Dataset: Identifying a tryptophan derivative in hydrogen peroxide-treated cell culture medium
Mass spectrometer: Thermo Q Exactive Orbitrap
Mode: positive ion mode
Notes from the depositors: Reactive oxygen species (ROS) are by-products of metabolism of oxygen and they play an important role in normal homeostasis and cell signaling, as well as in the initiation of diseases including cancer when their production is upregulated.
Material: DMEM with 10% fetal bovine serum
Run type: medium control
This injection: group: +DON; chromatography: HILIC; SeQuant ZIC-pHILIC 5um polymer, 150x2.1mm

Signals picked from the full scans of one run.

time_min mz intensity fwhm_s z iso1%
3.91 176.070 2.6e4 64 - -
3.91 157.097 2.2e4 54 - -
3.97 270.941 3.8e4 12 - -
4.00 243.087 2.8e4 26 - -
4.00 332.963 2.4e4 11 - -
4.02 168.162 4.5e4 21 - -
4.02 146.081 4.2e4 21 - -
4.02 147.055 3.7e4 19 - -
4.04 107.071 7.3e4 53 - -
4.04 110.060 4.6e4 39 - -
4.04 157.170 4.5e4 48 - -
4.04 153.100 3.8e4 23 - -
4.04 265.068 2.8e4 24 - -
4.04 137.071 2.4e4 39 - -
4.04 144.951 2.3e4 7 - -
4.06 151.063 8.8e4 8 - -
4.06 151.131 7.9e4 12 - -
4.06 168.084 3.9e4 8 - -
4.06 144.102 2.4e4 49 - -
4.11 120.056 5.8e4 15 - -
4.13 282.109 3.6e4 34 - -
4.15 355.062 1.8e5 26 1 20
4.15 116.053 8.4e4 25 - -
4.15 174.022 6.2e4 39 - -
4.15 81.045 4.8e4 120 - -
4.15 132.065 3.1e4 19 - -
4.17 173.078 6.8e4 23 - -
4.17 180.101 6.0e4 20 - -
4.20 175.107 9.0e4 23 - -
4.20 183.988 8.8e4 23 - -
4.20 206.138 6.9e4 27 - -
4.20 105.034 6.1e4 40 - -
4.20 178.029 5.8e4 36 - -
4.22 134.081 2.5e4 19 - -
4.22 195.084 2.5e4 59 - -
4.24 161.071 3.3e4 18 - -
4.24 88.040 3.1e4 12 - -
4.26 74.085 2.3e4 39 - -
4.29 86.061 2.0e5 24 - -
4.29 103.956 1.4e5 17 - -
4.29 440.993 1.4e5 22 - -
4.29 133.097 1.1e5 22 - -
4.29 145.014 1.0e5 23 - -
4.29 142.097 8.8e4 25 - -
4.29 180.065 8.3e4 45 - -
4.29 187.004 3.8e4 12 - -
4.29 242.283 3.5e4 31 - -
4.29 211.107 2.4e4 26 - -
4.29 153.077 2.3e4 7 - -
4.29 220.008 2.3e4 21 - -
4.32 302.916 1.3e5 45 - -
4.32 442.990 6.3e4 22 - -
4.32 304.914 6.0e4 41 - -
4.32 105.954 5.1e4 17 - -
4.32 152.948 4.1e4 16 - -
4.32 192.887 3.3e4 13 - -
4.32 372.958 2.4e4 34 - -
4.34 221.016 2.0e5 23 1 7
4.34 181.108 1.2e5 25 - -
4.34 324.845 1.1e5 11 - -
4.34 137.082 8.2e4 10 - -
4.34 147.012 6.5e4 13 - -
4.34 219.898 5.8e4 13 - -
4.34 346.925 5.1e4 29 - -
4.34 145.979 5.0e4 16 - -
4.34 194.886 3.6e4 13 - -
4.34 306.289 2.7e4 38 - -
4.36 132.965 1.1e5 16 - -
4.36 322.846 7.9e4 12 - -
4.36 146.947 6.1e4 12 - -
4.36 221.897 5.7e4 12 - -
4.36 326.843 4.9e4 12 - -
4.38 121.966 3.4e4 12 - -
4.38 284.978 3.3e4 23 - -
4.40 144.951 9.0e4 13 - -
4.40 146.948 4.1e4 8 - -
4.40 388.935 2.2e4 31 - -
4.42 123.080 1.6e5 4 - -
4.42 344.927 1.1e5 29 - -
4.42 152.070 6.3e4 21 - -
4.42 132.078 3.0e4 20 - -
4.45 79.034 1.2e5 6 - -
4.45 114.055 7.4e4 21 - -
4.45 89.086 4.5e4 9 - -
4.45 386.937 3.7e4 37 - -
4.45 164.081 2.8e4 10 - -
4.47 72.045 1.9e5 18 - -
4.47 172.107 9.2e4 18 - -
4.47 70.066 4.0e4 21 - -
4.49 79.009 1.6e5 6 - -
4.49 131.054 8.0e4 6 - -
4.49 279.090 6.1e4 26 - -
4.49 402.211 2.6e4 27 - -
4.51 160.108 2.3e4 26 - -
4.51 185.091 2.2e4 24 - -
4.53 131.109 6.5e4 16 - -
4.53 89.087 3.9e4 9 - -
4.53 175.058 3.7e4 37 - -
4.53 327.007 2.6e4 82 - -
4.53 226.003 2.5e4 17 - -
4.53 88.091 2.4e4 9 - -
4.55 146.060 2.0e5 16 1 9
4.55 79.035 2.0e5 12 - -
4.55 120.048 1.3e5 16 - -
4.55 124.087 1.2e5 11 - -
4.55 211.180 3.4e4 128 - -
4.55 130.159 3.3e4 40 - -
4.55 218.102 3.0e4 28 - -
4.55 147.012 2.9e4 11 - -
4.55 405.198 2.8e4 40 - -
4.55 157.035 2.2e4 9 - -
4.55 214.179 2.1e4 51 - -
4.57 208.154 5.6e4 30 - -
4.57 340.393 4.5e4 61 1 27
4.57 79.042 3.5e4 14 - -
4.57 89.056 2.3e4 9 - -
4.57 192.068 2.2e4 55 - -
4.59 164.081 1.5e5 7 - -
4.59 191.091 1.2e5 26 - -
4.59 80.050 9.3e4 16 - -
4.59 80.021 7.1e4 19 - -
4.59 364.268 3.4e4 40 - -
4.59 662.499 3.3e4 56 - -
4.59 620.290 2.8e4 44 - -
4.59 105.045 2.6e4 23 - -
4.59 125.107 2.2e4 9 - -
4.59 474.892 2.2e4 32 - -
4.59 904.789 2.1e4 15 - -
4.59 83.075 2.1e4 74 - -
4.59 206.066 2.1e4 37 - -
4.61 119.060 1.9e5 16 - -
4.61 144.927 6.5e4 179 - -
4.61 534.253 6.5e4 47 1 30
4.61 202.118 5.8e4 28 - -
4.61 227.175 4.7e4 26 - -
4.61 212.039 4.1e4 7 - -
4.61 265.959 4.0e4 49 - -
4.61 122.678 3.4e4 6 - -
4.63 400.886 5.7e4 40 - -
4.63 444.403 4.3e4 26 1 29
4.63 466.227 3.4e4 69 - -
4.63 167.054 3.4e4 6 - -
4.63 427.377 2.9e4 30 - -
4.63 129.066 2.2e4 23 - -
4.63 115.050 2.1e4 11 - -
4.65 194.153 6.0e4 52 - -
4.65 168.089 5.2e4 20 - -
4.65 314.180 4.0e4 32 - -
4.65 147.983 3.9e4 26 - -
4.65 208.117 3.8e4 16 - -
4.65 449.220 3.6e4 81 - -
4.65 120.065 3.6e4 10 - -
4.65 79.060 2.8e4 21 - -
4.65 74.109 2.5e4 79 - -
4.65 453.172 2.2e4 19 - -
4.67 301.255 3.5e4 29 - -
4.67 267.957 2.4e4 18 - -
4.69 284.330 1.1e5 53 1 25
4.69 79.034 8.2e4 7 - -
4.69 159.157 5.1e4 149 - -
4.69 176.037 2.5e4 54 - -
4.69 106.972 2.3e4 15 - -
4.72 299.109 5.0e4 56 - -
4.72 295.209 2.9e4 124 - -
4.72 144.065 2.4e4 23 - -
4.72 552.263 2.4e4 20 - -
4.74 96.045 1.1e5 27 - -
4.74 123.005 6.5e4 21 - -
4.74 237.134 2.9e4 29 - -
4.74 122.680 2.9e4 14 - -
4.74 212.032 2.7e4 103 - -
4.74 126.055 2.4e4 82 - -
4.74 296.050 2.3e4 29 - -
4.74 227.200 2.3e4 9 - -
4.74 106.053 2.2e4 20 - -
4.74 131.118 2.2e4 24 - -
4.76 230.149 4.7e4 33 - -
4.76 171.120 2.7e4 53 - -
4.78 167.053 6.1e4 21 - -
4.80 216.122 3.7e4 49 - -
4.84 280.274 6.2e4 46 1 20
4.84 167.132 5.7e4 15 - -
4.84 167.054 5.4e4 12 - -
4.84 212.039 4.8e4 12 - -
4.84 144.951 2.4e4 12 - -
4.84 125.096 2.2e4 22 - -
4.86 112.076 3.3e4 39 - -
4.89 138.055 4.4e4 28 - -
4.91 140.082 2.7e5 5 - -
4.91 137.082 2.5e5 5 - -
4.91 188.128 2.0e5 52 - -
4.91 136.087 1.2e5 5 - -
4.91 152.049 1.1e5 28 - -
4.91 123.066 8.8e4 5 - -
4.91 154.097 8.5e4 5 - -
4.91 149.082 8.2e4 5 - -
4.91 139.098 7.4e4 18 - -
4.91 128.082 6.6e4 5 - -
4.91 179.092 6.5e4 5 - -
4.91 138.066 6.3e4 5 - -
